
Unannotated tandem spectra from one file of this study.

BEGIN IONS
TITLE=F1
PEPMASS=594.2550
594.255 100
END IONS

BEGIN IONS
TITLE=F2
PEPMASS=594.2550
107.049 2
124.039 4
151.039 6
159.044 6
160.088 2
165.055 100
165.090 16
165.099 6
165.119 4
166.058 5
167.070 8
175.076 2
189.091 3
191.071 4
191.107 20
191.116 3
192.102 39
193.105 3
194.117 2
201.091 21
203.107 15
203.116 3
END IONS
